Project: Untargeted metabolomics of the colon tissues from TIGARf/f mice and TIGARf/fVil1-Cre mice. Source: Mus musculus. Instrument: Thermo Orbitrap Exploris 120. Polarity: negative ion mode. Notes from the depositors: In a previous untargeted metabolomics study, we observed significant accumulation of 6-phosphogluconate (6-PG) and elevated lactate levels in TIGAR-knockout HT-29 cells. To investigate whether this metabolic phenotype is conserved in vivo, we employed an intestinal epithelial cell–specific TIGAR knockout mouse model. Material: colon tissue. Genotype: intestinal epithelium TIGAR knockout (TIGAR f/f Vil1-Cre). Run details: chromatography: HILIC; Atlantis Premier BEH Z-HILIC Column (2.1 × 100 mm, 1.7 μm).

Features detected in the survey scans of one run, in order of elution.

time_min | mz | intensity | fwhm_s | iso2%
0.34 | 718.4171 | 5.3e5 | 2 | -
0.34 | 571.2598 | 4.3e5 | 1 | -
0.34 | 851.2032 | 3.8e5 | 1 | -
0.34 | 611.1484 | 3.7e5 | 1 | -
0.34 | 463.0119 | 3.7e5 | 1 | -
0.34 | 445.3683 | 3.7e5 | 2 | -
0.34 | 465.0087 | 3.6e5 | 1 | -
0.34 | 605.3770 | 3.6e5 | 1 | -
0.34 | 675.1609 | 3.5e5 | 1 | -
0.34 | 443.2470 | 3.1e6 | 2 | -
0.34 | 534.2627 | 1.9e6 | 2 | -
0.34 | 201.0255 | 1.0e6 | 11 | -
0.34 | 149.0096 | 7.2e5 | 2 | -
0.34 | 339.2322 | 5.6e5 | 2 | -
0.34 | 425.3058 | 3.7e5 | 2 | -
0.34 | 415.3060 | 2.8e6 | 2 | -
0.34 | 439.3060 | 2.6e6 | 2 | -
0.34 | 462.2050 | 1.8e6 | 2 | -
0.34 | 165.0409 | 1.4e6 | 2 | -
0.34 | 389.2904 | 1.2e6 | 1 | -
0.34 | 434.2657 | 1.2e6 | 2 | -
0.34 | 513.3220 | 1.2e6 | 1 | -
0.34 | 457.2502 | 1.0e6 | 1 | -
0.34 | 969.5541 | 8.3e5 | 1 | -
0.34 | 219.1754 | 8.1e5 | 1 | -
0.34 | 465.3218 | 7.3e5 | 1 | -
0.34 | 433.1401 | 6.4e5 | 2 | -
0.34 | 463.3063 | 6.1e5 | 1 | -
0.34 | 417.3217 | 6.0e5 | 2 | -
0.34 | 118.3215 | 5.6e5 | 2 | -
0.34 | 478.1997 | 5.2e5 | 1 | -
0.34 | 427.2849 | 3.5e5 | 1 | -
0.35 | 413.2904 | 3.5e6 | 2 | -
0.35 | 465.3043 | 2.4e6 | 2 | -
0.35 | 413.2670 | 2.3e6 | 2 | -
0.35 | 841.5021 | 2.2e6 | 2 | -
0.35 | 817.5026 | 2.1e6 | 2 | -
0.35 | 91.0221 | 2.0e6 | 2 | -
0.35 | 267.1425 | 1.8e6 | 2 | -
0.35 | 459.2303 | 1.7e6 | 2 | -
0.35 | 388.1548 | 1.6e6 | 2 | -
0.35 | 373.0447 | 1.4e6 | 2 | -
0.35 | 433.2144 | 1.3e6 | 2 | -
0.35 | 461.2904 | 1.3e6 | 2 | -
0.35 | 843.5179 | 1.1e6 | 2 | -
0.35 | 277.1662 | 8.9e5 | 1 | -
0.35 | 128.0354 | 8.0e5 | 2 | -
0.35 | 371.0655 | 7.9e5 | 1 | -
0.35 | 869.5325 | 7.1e5 | 1 | -
0.35 | 537.2622 | 5.3e5 | 1 | -
0.35 | 515.3377 | 3.4e6 | 2 | -
0.35 | 517.3532 | 3.0e6 | 2 | -
0.35 | 337.3113 | 2.9e6 | 2 | -
0.35 | 656.5006 | 2.3e6 | 2 | -
0.35 | 335.2956 | 2.1e6 | 1 | -
0.35 | 250.1449 | 2.1e6 | 2 | -
0.35 | 475.2615 | 1.7e6 | 3 | -
0.35 | 479.2835 | 1.6e6 | 1 | -
0.35 | 311.2955 | 1.4e6 | 1 | -
0.35 | 680.5007 | 1.0e6 | 1 | -
0.35 | 447.0635 | 9.3e5 | 1 | -
0.35 | 580.3393 | 6.2e5 | 2 | -
0.35 | 126.9051 | 5.4e5 | 5 | -
0.36 | 678.4846 | 1.8e6 | 3 | -
0.36 | 416.2413 | 1.4e6 | 1 | -
0.36 | 585.4863 | 1.4e6 | 3 | -
0.36 | 235.1703 | 9.8e5 | 1 | -
0.36 | 793.5023 | 9.0e5 | 2 | -
0.36 | 211.1340 | 2.5e6 | 3 | -
0.36 | 695.4528 | 2.3e6 | 2 | -
0.37 | 293.1792 | 3.0e6 | 3 | -
0.37 | 482.2869 | 2.9e6 | 3 | -
0.37 | 607.4710 | 2.7e6 | 3 | -
0.37 | 225.0251 | 2.7e6 | 2 | -
0.37 | 388.2100 | 2.2e6 | 2 | -
0.37 | 224.0279 | 2.2e6 | 2 | -
0.37 | 387.2512 | 2.1e6 | 5 | -
0.37 | 412.2100 | 3.3e6 | 2 | -
0.37 | 297.0471 | 2.9e6 | 2 | -
0.37 | 229.1962 | 2.0e6 | 3 | -
0.37 | 341.2692 | 1.8e6 | 4 | -
0.37 | 519.3691 | 1.1e6 | 4 | -
0.38 | 409.2355 | 2.9e6 | 5 | -
0.38 | 629.4549 | 2.1e6 | 4 | -
0.38 | 364.2545 | 2.0e6 | 3 | -
0.38 | 395.2434 | 2.0e6 | 2 | -
0.38 | 606.8988 | 1.7e6 | 4 | -
0.38 | 693.4363 | 9.7e5 | 2 | -
0.38 | 184.9842 | 2.5e6 | 1 | -
0.38 | 157.0240 | 1.9e6 | 1 | -
0.38 | 631.4708 | 1.9e6 | 5 | -
0.38 | 205.1962 | 1.8e6 | 3 | -
0.38 | 70.3125 | 1.8e6 | 3 | -
0.38 | 291.2330 | 1.2e6 | 3 | -
0.38 | 557.4561 | 2.3e6 | 4 | -
0.38 | 581.4548 | 1.7e6 | 2 | -
0.38 | 75.8086 | 1.6e6 | 3 | -
0.38 | 191.1805 | 1.4e6 | 3 | -
0.38 | 379.2249 | 1.0e6 | 3 | -
0.39 | 249.1497 | 3.2e6 | 2 | -
0.39 | 347.2586 | 2.9e6 | 4 | -
0.39 | 559.4713 | 2.6e6 | 2 | -
0.39 | 89.0244 | 2.5e6 | 11 | -
0.39 | 299.2016 | 2.9e6 | 2 | -
0.39 | 345.2428 | 2.5e6 | 3 | -
0.39 | 388.2524 | 2.1e6 | 2 | -
0.39 | 583.4707 | 2.0e6 | 3 | -
0.39 | 390.2676 | 1.7e6 | 3 | -
0.39 | 269.7318 | 1.1e6 | 3 | -
0.40 | 362.1716 | 1.9e6 | 1 | -
0.40 | 282.1346 | 1.2e6 | 2 | -
0.40 | 149.0096 | 2.7e6 | 1 | -
0.40 | 287.1652 | 1.5e6 | 2 | -
0.40 | 445.1863 | 1.5e6 | 2 | -
0.40 | 291.0367 | 1.2e6 | 1 | -
0.41 | 410.2367 | 3.3e6 | 3 | -
0.41 | 343.2271 | 2.9e6 | 3 | -
0.41 | 149.0608 | 2.7e6 | 3 | -
0.41 | 299.0264 | 2.6e6 | 2 | -
0.41 | 362.2367 | 2.2e6 | 4 | -
0.41 | 245.1910 | 1.9e6 | 2 | -
0.41 | 605.4551 | 1.7e6 | 4 | -
0.41 | 313.2749 | 1.5e6 | 2 | -
0.41 | 323.2591 | 1.5e6 | 2 | -
0.41 | 249.1860 | 2.9e6 | 2 | -
0.41 | 112.0517 | 2.7e6 | 14 | -
0.41 | 217.9765 | 2.2e6 | 1 | -
0.41 | 237.1861 | 2.1e6 | 2 | -
0.41 | 239.2017 | 1.7e6 | 2 | -
0.41 | 386.2380 | 1.7e6 | 6 | -
0.42 | 135.0452 | 2.5e6 | 2 | -
0.42 | 195.1390 | 2.4e6 | 2 | -
0.42 | 317.2122 | 2.3e6 | 3 | -
0.42 | 866.5899 | 1.1e6 | 2 | -
0.42 | 814.5601 | 1.1e6 | 5 | -
0.42 | 144.0455 | 2.6e6 | 2 | -
0.42 | 842.5902 | 1.4e6 | 8 | -
0.42 | 300.2625 | 1.3e6 | 4 | -
0.42 | 275.0053 | 1.3e6 | 1 | -
0.42 | 790.5602 | 9.5e5 | 5 | -
0.43 | 840.5754 | 3.6e6 | 7 | -
0.43 | 146.0247 | 2.2e6 | 1 | -
0.43 | 125.0973 | 1.3e6 | 2 | -
0.43 | 207.1391 | 1.2e6 | 3 | -
0.43 | 235.1703 | 1.2e6 | 2 | -
0.43 | 409.2719 | 1.0e6 | 4 | -
0.43 | 708.4453 | 6.6e5 | 2 | -
0.43 | 138.0197 | 2.9e6 | 1 | -
0.43 | 168.9894 | 2.8e6 | 10 | -
0.43 | 141.0170 | 1.6e6 | 6 | -
0.43 | 169.0871 | 1.0e6 | 2 | -
0.43 | 146.9660 | 9.7e5 | 4 | -
0.43 | 178.0510 | 6.4e5 | 1 | -
0.43 | 83.0250 | 4.5e5 | 2 | -
0.43 | 211.1703 | 1.8e6 | 2 | -
0.43 | 325.1573 | 7.7e5 | 2 | -
0.43 | 201.0254 | 6.9e5 | 2 | -
0.43 | 791.5635 | 6.0e5 | 3 | -
0.44 | 197.1547 | 3.2e6 | 2 | -
0.44 | 281.2123 | 2.9e6 | 2 | -
0.44 | 816.5760 | 2.6e6 | 7 | -
0.44 | 285.2435 | 1.9e6 | 3 | -
0.44 | 255.1966 | 1.2e6 | 3 | -
0.44 | 818.5914 | 1.1e6 | 5 | -
0.44 | 299.1417 | 5.2e5 | 1 | -
0.44 | 179.0561 | 4.4e5 | 2 | -
0.44 | 441.3007 | 3.7e5 | 4 | -
0.44 | 323.1865 | 1.7e6 | 5 | -
0.44 | 244.1013 | 1.1e6 | 1 | -
0.44 | 253.1810 | 7.9e5 | 3 | -
0.44 | 135.1180 | 6.7e5 | 2 | -
0.44 | 226.0986 | 6.5e5 | 1 | -
0.44 | 359.2213 | 5.9e5 | 2 | -
0.44 | 844.6055 | 5.0e5 | 3 | -
0.44 | 748.5279 | 4.5e5 | 2 | -
0.45 | 267.1966 | 2.3e6 | 4 | -
0.45 | 384.9710 | 1.6e6 | 84 | -
0.45 | 261.1860 | 1.6e6 | 2 | -
0.45 | 249.1496 | 1.5e6 | 2 | -
0.45 | 630.3413 | 1.3e6 | 4 | -
0.45 | 179.1077 | 1.2e6 | 3 | -
0.45 | 257.2122 | 1.1e6 | 4 | -
0.45 | 84.9907 | 8.6e5 | 1 | -
0.45 | 262.1482 | 6.2e5 | 2 | -
0.45 | 457.3229 | 6.2e5 | 4 | -
0.45 | 365.2680 | 5.3e5 | 2 | -
0.45 | 224.1656 | 4.9e5 | 2 | -
0.45 | 243.1602 | 4.2e5 | 2 | -
0.45 | 761.5811 | 3.7e5 | 3 | -
0.45 | 105.9895 | 8.2e5 | 1 | -
0.45 | 74.0247 | 4.7e5 | 2 | -
0.46 | 183.0047 | 2.2e6 | 1 | -
0.46 | 361.1991 | 7.1e5 | 2 | -
0.46 | 608.3570 | 6.3e5 | 3 | -
0.46 | 291.0003 | 5.8e5 | 1 | -
0.46 | 248.1326 | 2.6e6 | 2 | -
0.46 | 187.0877 | 1.7e6 | 2 | -
0.46 | 214.0986 | 1.6e6 | 2 | -
0.46 | 261.1132 | 9.5e5 | 2 | -
0.46 | 606.3413 | 3.9e5 | 3 | -
0.46 | 423.2384 | 3.6e5 | 2 | -
0.47 | 328.2130 | 3.6e6 | 2 | -
0.47 | 93.0094 | 2.3e6 | 1 | -
0.47 | 183.1390 | 2.1e6 | 3 | -
0.47 | 235.1373 | 1.3e6 | 2 | -
0.47 | 337.0387 | 1.2e6 | 2 | -
0.47 | 275.1436 | 9.5e5 | 2 | -
0.47 | 433.3319 | 7.3e5 | 2 | -
0.47 | 268.1999 | 4.5e5 | 3 | -
0.47 | 255.1239 | 3.8e5 | 3 | -
0.47 | 624.3881 | 3.8e5 | 2 | -
0.47 | 582.3414 | 3.8e5 | 2 | -
0.47 | 759.5651 | 3.6e5 | 2 | -
0.47 | 214.1448 | 3.2e6 | 2 | -
0.47 | 315.2541 | 2.3e6 | 3 | -
0.47 | 131.0714 | 1.6e6 | 3 | -
0.47 | 227.1653 | 1.5e6 | 3 | -
0.47 | 596.3569 | 9.7e5 | 3 | -
0.47 | 245.0126 | 5.2e5 | 2 | -
0.47 | 345.2101 | 5.2e5 | 4 | -
0.47 | 251.1652 | 4.9e5 | 4 | -
0.47 | 209.0676 | 4.6e5 | 1 | -
0.47 | 514.2629 | 4.5e5 | 3 | -
0.47 | 324.1898 | 4.2e5 | 3 | -
0.47 | 205.1234 | 4.1e5 | 2 | -
0.47 | 329.1065 | 2.4e6 | 2 | -
0.47 | 305.1758 | 1.8e6 | 2 | -
0.47 | 215.0020 | 1.0e6 | 1 | -
0.47 | 230.9968 | 6.6e5 | 1 | -
0.48 | 225.0076 | 3.5e6 | 2 | -
0.48 | 221.1547 | 3.1e6 | 2 | -
0.48 | 169.1234 | 1.8e6 | 2 | -
0.48 | 309.1708 | 1.8e6 | 2 | -
0.48 | 265.1809 | 1.1e6 | 3 | -
0.48 | 272.0963 | 8.4e5 | 2 | -
0.48 | 472.2185 | 6.4e5 | 2 | -
0.48 | 486.3305 | 5.9e5 | 2 | -
0.48 | 329.2166 | 5.2e5 | 3 | -
0.48 | 537.3196 | 3.9e5 | 5 | -
0.48 | 158.1186 | 3.8e5 | 3 | -
0.48 | 243.1965 | 3.1e6 | 3 | -
0.48 | 239.1263 | 1.8e6 | 1 | -
0.48 | 99.0088 | 1.5e6 | 2 | -
0.48 | 469.2956 | 1.2e6 | 4 | -
0.48 | 379.2485 | 1.2e6 | 4 | -
0.48 | 152.9764 | 1.0e6 | 1 | -
0.48 | 109.0295 | 7.4e5 | 1 | -
0.48 | 834.5279 | 6.8e5 | 3 | -
0.48 | 810.5290 | 6.7e5 | 2 | -
0.48 | 234.1169 | 6.5e5 | 1 | -
0.48 | 336.2262 | 5.7e5 | 4 | -
0.48 | 226.0072 | 5.3e5 | 2 | -
0.48 | 344.2437 | 5.3e5 | 1 | -
0.48 | 884.5372 | 5.2e5 | 2 | -
0.48 | 220.1468 | 5.1e5 | 2 | -
0.48 | 501.3000 | 5.0e5 | 2 | -
0.48 | 433.2204 | 4.8e5 | 1 | -
0.48 | 503.2649 | 4.2e5 | 2 | -
0.48 | 301.0566 | 3.7e5 | 1 | -
0.49 | 501.3218 | 1.0e6 | 3 | -
0.49 | 630.3778 | 5.4e5 | 2 | -
0.49 | 85.0043 | 5.2e5 | 7 | -
0.49 | 167.0201 | 1.2e6 | 1 | -
0.49 | 585.3522 | 1.1e6 | 2 | -
0.49 | 485.3269 | 1.1e6 | 6 | -
0.49 | 349.2015 | 7.8e5 | 3 | -
0.49 | 664.3806 | 7.6e5 | 3 | -
0.49 | 181.1234 | 5.7e5 | 3 | -
0.49 | 680.4870 | 4.6e5 | 2 | -
0.49 | 556.3260 | 3.9e5 | 4 | -
0.50 | 215.1652 | 3.7e6 | 2 | -
0.50 | 473.3270 | 3.1e6 | 3 | -
0.50 | 563.3468 | 2.6e6 | 2 | -
0.50 | 538.3512 | 1.8e6 | 2 | -
0.50 | 511.3041 | 1.6e6 | 2 | -
0.50 | 608.3935 | 1.5e6 | 2 | -
0.50 | 341.1963 | 1.3e6 | 2 | -
0.50 | 606.3780 | 1.3e6 | 2 | -
0.50 | 885.5493 | 1.2e6 | 2 | -
0.50 | 225.1496 | 1.1e6 | 2 | -
0.50 | 72.9931 | 8.7e5 | 2 | -
0.50 | 583.3600 | 8.4e5 | 3 | -
0.50 | 530.2892 | 7.9e5 | 2 | -
0.50 | 559.3043 | 7.3e5 | 2 | -
0.50 | 229.1810 | 7.2e5 | 5 | -
0.50 | 479.2647 | 7.2e5 | 2 | -
0.50 | 883.5342 | 7.2e5 | 3 | -
0.50 | 610.4090 | 6.0e5 | 2 | -
0.50 | 244.1377 | 5.5e5 | 1 | -
0.50 | 235.1340 | 4.8e5 | 2 | -
0.50 | 207.1026 | 4.7e5 | 2 | -
0.50 | 596.3935 | 4.6e5 | 2 | -
0.50 | 303.2179 | 4.0e5 | 1 | -
0.50 | 506.2887 | 3.6e6 | 2 | -
0.50 | 506.3251 | 2.9e6 | 3 | 12
0.50 | 557.3206 | 2.6e6 | 15 | -
0.50 | 335.2228 | 2.2e6 | 5 | -
0.50 | 604.3626 | 1.9e6 | 3 | -
0.50 | 533.2886 | 1.7e6 | 2 | -
0.50 | 557.2890 | 1.5e6 | 2 | -
0.50 | 225.1860 | 1.3e6 | 2 | -
0.50 | 504.2731 | 1.3e6 | 2 | -
0.50 | 626.3462 | 1.3e6 | 2 | -
0.50 | 556.3047 | 1.3e6 | 4 | -
0.50 | 561.3310 | 1.2e6 | 2 | -
0.50 | 220.1013 | 1.2e6 | 1 | -
0.50 | 201.1496 | 1.2e6 | 2 | -
0.50 | 187.0070 | 1.2e6 | 1 | -
0.50 | 487.3426 | 9.3e5 | 2 | -
0.50 | 237.1496 | 9.2e5 | 2 | -
0.50 | 526.2577 | 9.1e5 | 2 | -
0.50 | 241.1446 | 8.4e5 | 2 | -
0.50 | 283.1915 | 8.3e5 | 5 | -
0.50 | 270.2075 | 7.3e5 | 2 | -
0.50 | 167.1078 | 7.2e5 | 2 | -
0.50 | 880.4974 | 7.0e5 | 2 | -
0.50 | 327.2542 | 6.8e5 | 2 | -
0.50 | 449.2906 | 5.0e5 | 2 | -
0.50 | 835.5330 | 3.6e5 | 2 | -
0.51 | 199.1340 | 2.7e6 | 2 | -
0.51 | 504.3094 | 2.0e6 | 3 | -
0.51 | 287.2228 | 1.9e6 | 2 | -
0.51 | 155.1078 | 1.3e6 | 2 | -
0.51 | 857.5181 | 1.3e6 | 2 | -
0.51 | 481.2571 | 1.3e6 | 1 | -
0.51 | 566.3825 | 1.0e6 | 2 | -
0.51 | 325.2021 | 8.8e5 | 5 | -
0.51 | 566.3461 | 8.3e5 | 2 | -
0.51 | 397.2591 | 7.9e5 | 2 | -
0.51 | 317.2123 | 7.5e5 | 2 | -
0.51 | 129.0557 | 7.3e5 | 2 | -
0.51 | 251.1289 | 6.9e5 | 2 | -
0.51 | 273.1344 | 6.7e5 | 1 | -
0.51 | 638.4402 | 6.7e5 | 2 | -
0.51 | 255.1602 | 6.4e5 | 2 | -
0.51 | 215.1289 | 6.0e5 | 3 | -
0.51 | 267.1602 | 5.7e5 | 2 | -
0.51 | 138.5874 | 5.5e5 | 1 | -
0.51 | 197.1183 | 5.2e5 | 3 | -
0.51 | 585.3304 | 4.9e5 | 2 | -
0.51 | 243.1602 | 4.2e5 | 3 | -
0.51 | 187.1340 | 3.7e6 | 1 | -
0.51 | 460.2830 | 2.6e6 | 2 | -
0.51 | 271.2068 | 2.4e6 | 2 | -
0.51 | 450.2065 | 2.3e6 | 1 | -
0.51 | 274.1119 | 2.3e6 | 1 | -
0.51 | 219.0775 | 2.2e6 | 1 | -
0.51 | 540.3667 | 1.9e6 | 2 | -
0.51 | 185.1183 | 1.9e6 | 1 | -
0.51 | 189.1285 | 1.5e6 | 2 | -
0.51 | 297.1343 | 1.5e6 | 1 | -
0.51 | 703.4426 | 1.4e6 | 1 | -
0.51 | 846.5499 | 1.3e6 | 1 | -
0.51 | 912.6330 | 1.3e6 | 2 | -
0.51 | 355.2484 | 1.2e6 | 2 | -
0.51 | 910.6179 | 1.2e6 | 2 | -
0.51 | 344.2073 | 1.2e6 | 2 | -
0.51 | 830.5198 | 1.0e6 | 1 | -
0.51 | 487.3065 | 1.0e6 | 2 | -
0.51 | 295.1551 | 8.5e5 | 1 | -
0.51 | 530.3017 | 6.5e5 | 2 | -
0.51 | 957.6309 | 6.2e5 | 2 | -
0.51 | 311.1864 | 6.1e5 | 2 | -
0.51 | 598.3726 | 5.9e5 | 2 | -
0.51 | 301.0156 | 5.7e5 | 2 | -
0.51 | 466.3300 | 5.7e5 | 2 | -
0.51 | 357.2642 | 5.7e5 | 2 | -
0.51 | 345.2277 | 5.4e5 | 1 | -
0.51 | 535.3152 | 5.4e5 | 2 | -
0.51 | 165.0921 | 5.4e5 | 1 | -
0.51 | 583.3365 | 5.0e5 | 3 | -
0.51 | 435.2514 | 4.9e5 | 2 | -
0.51 | 141.0921 | 4.9e5 | 2 | -
0.51 | 359.2798 | 4.9e5 | 2 | -
0.51 | 281.1759 | 4.9e5 | 2 | -
0.51 | 231.1602 | 4.8e5 | 2 | -
0.51 | 299.2228 | 4.0e5 | 4 | -
0.51 | 181.1597 | 3.9e5 | 2 | -
0.52 | 173.1183 | 2.7e6 | 1 | -
0.52 | 783.5784 | 2.4e6 | 1 | -
0.52 | 438.2987 | 2.3e6 | 2 | -
0.52 | 405.2641 | 2.2e6 | 1 | -
0.52 | 296.0823 | 2.2e6 | 1 | -
0.52 | 502.2938 | 2.0e6 | 2 | -
0.52 | 201.0710 | 1.8e6 | 2 | 27
0.52 | 914.6488 | 1.7e6 | 1 | -
0.52 | 522.2835 | 1.7e6 | 2 | -
0.52 | 466.2938 | 1.7e6 | 2 | -
0.52 | 193.0904 | 1.7e6 | 1 | -
0.52 | 203.0824 | 1.6e6 | 2 | -
0.52 | 177.0921 | 1.6e6 | 2 | -
0.52 | 637.3520 | 1.5e6 | 2 | -
0.52 | 257.1759 | 1.4e6 | 2 | -
0.52 | 385.0692 | 1.4e6 | 1 | -
0.52 | 301.1228 | 1.3e6 | 1 | -
0.52 | 82.9608 | 1.3e6 | 1 | -
0.52 | 947.6106 | 1.3e6 | 1 | -
0.52 | 211.1340 | 1.3e6 | 3 | -
0.52 | 260.0962 | 1.1e6 | 1 | -
0.52 | 884.6019 | 1.0e6 | 2 | -
